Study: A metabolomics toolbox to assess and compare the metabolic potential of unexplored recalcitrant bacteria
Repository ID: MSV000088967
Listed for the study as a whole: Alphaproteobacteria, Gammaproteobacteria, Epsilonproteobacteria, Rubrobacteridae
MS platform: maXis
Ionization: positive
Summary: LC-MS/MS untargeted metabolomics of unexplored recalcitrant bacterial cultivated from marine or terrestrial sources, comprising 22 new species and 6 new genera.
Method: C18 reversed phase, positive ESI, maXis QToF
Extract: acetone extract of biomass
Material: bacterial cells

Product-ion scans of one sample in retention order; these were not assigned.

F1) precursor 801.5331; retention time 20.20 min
strong (>30%): 801.5342
weak (<5%): 799.5128

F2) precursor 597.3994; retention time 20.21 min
strong (>30%): 597.3974
medium (5-30%): 375.2178
weak (<5%): 357.2070 309.2815 265.2150 560.8551 215.1285 339.1964 595.3732 595.8779 561.3564 104.9617 594.8682 358.2130

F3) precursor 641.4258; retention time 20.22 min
strong (>30%): 641.4246
weak (<5%): 309.2807 215.1269

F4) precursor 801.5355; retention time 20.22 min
strong (>30%): 801.5347
weak (<5%): 799.5157

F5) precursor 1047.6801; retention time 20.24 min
strong (>30%): 1047.6803
weak (<5%): 1045.6626 765.4249 859.5751 309.2790 766.4264 860.5787 837.4451 226.9521 577.3190 721.3951

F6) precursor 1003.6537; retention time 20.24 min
strong (>30%): 1003.6548
weak (<5%): 309.2789 1001.6387 721.3960 793.4222 310.2826 722.3990

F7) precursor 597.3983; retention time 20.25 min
strong (>30%): 597.3979
medium (5-30%): 375.2183
weak (<5%): 357.2083 265.2147 215.1287 309.2809 339.1971 560.8530 104.9626 595.3796

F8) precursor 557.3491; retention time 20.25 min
strong (>30%): 557.3484
medium (5-30%): 309.2796
weak (<5%): 555.3776 215.1282 310.2838 89.0596

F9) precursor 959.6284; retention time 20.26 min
strong (>30%): 959.6271
weak (<5%): 957.6111 309.2800 621.4152 677.3707 771.5222 749.3887

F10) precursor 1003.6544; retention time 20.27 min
strong (>30%): 1003.6537
weak (<5%): 1001.6370 309.2794 721.4016 815.5488 310.2834 793.4198

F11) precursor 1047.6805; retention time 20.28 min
strong (>30%): 1047.6798
weak (<5%): 1045.6666 765.4249 859.5735 981.6103 309.2791 860.5765 837.4460

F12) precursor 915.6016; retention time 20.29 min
strong (>30%): 915.6014
weak (<5%): 913.5857 309.2772

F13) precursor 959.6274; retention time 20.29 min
strong (>30%): 959.6271
weak (<5%): 957.6101 677.3710 309.2798 621.4114 749.3943 771.5203

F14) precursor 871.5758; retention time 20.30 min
strong (>30%): 871.5748
weak (<5%): 869.5600 309.2787

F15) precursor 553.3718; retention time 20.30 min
strong (>30%): 553.3706
weak (<5%): 485.3608 551.3514 551.8488

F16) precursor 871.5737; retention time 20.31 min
strong (>30%): 871.5737
weak (<5%): 869.5582 309.2791

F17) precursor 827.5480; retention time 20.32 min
strong (>30%): 827.5485
weak (<5%): 621.4118 825.5278 622.4169 309.2788 226.9509

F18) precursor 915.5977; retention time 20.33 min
strong (>30%): 915.6019
weak (<5%): 913.5887

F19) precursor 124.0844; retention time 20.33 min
strong (>30%): 124.0873
medium (5-30%): 122.0966
weak (<5%): 83.0602 106.0652

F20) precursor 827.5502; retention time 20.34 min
strong (>30%): 827.5493
weak (<5%): 621.4135 825.5342 622.4150 226.9511 623.4144

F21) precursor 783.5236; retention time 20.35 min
strong (>30%): 184.0739 783.5240
medium (5-30%): 86.0965 125.0004
weak (<5%): 185.0770 166.0638 781.5109

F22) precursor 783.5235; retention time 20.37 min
strong (>30%): 184.0737 783.5214
medium (5-30%): 124.9999 86.0962
weak (<5%): 185.0766

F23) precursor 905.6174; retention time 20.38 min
strong (>30%): 905.6153 903.6006
weak (<5%): 90.9778

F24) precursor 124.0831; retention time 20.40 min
strong (>30%): 124.0871
medium (5-30%): 122.0965 83.0602
weak (<5%): 106.0650

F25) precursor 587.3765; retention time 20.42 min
strong (>30%): 587.3751
medium (5-30%): 585.3652
weak (<5%): 309.2793 585.8674 133.1012 105.0699

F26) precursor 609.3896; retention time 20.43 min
strong (>30%): 609.3884
medium (5-30%): 607.4103
weak (<5%): 607.3823 607.8779 606.8810

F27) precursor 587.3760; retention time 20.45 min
strong (>30%): 587.3759
weak (<5%): 584.8680 585.3693 119.0854

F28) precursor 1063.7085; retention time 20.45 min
strong (>30%): 1063.7102
medium (5-30%): 1061.6956
weak (<5%): 90.9765 781.4563

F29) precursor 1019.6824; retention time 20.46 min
strong (>30%): 1019.6842
medium (5-30%): 1017.6682
weak (<5%): 737.4339

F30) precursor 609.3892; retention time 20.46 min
strong (>30%): 609.3886
medium (5-30%): 607.4071 607.3790
weak (<5%): 573.3626 573.8603 607.8801
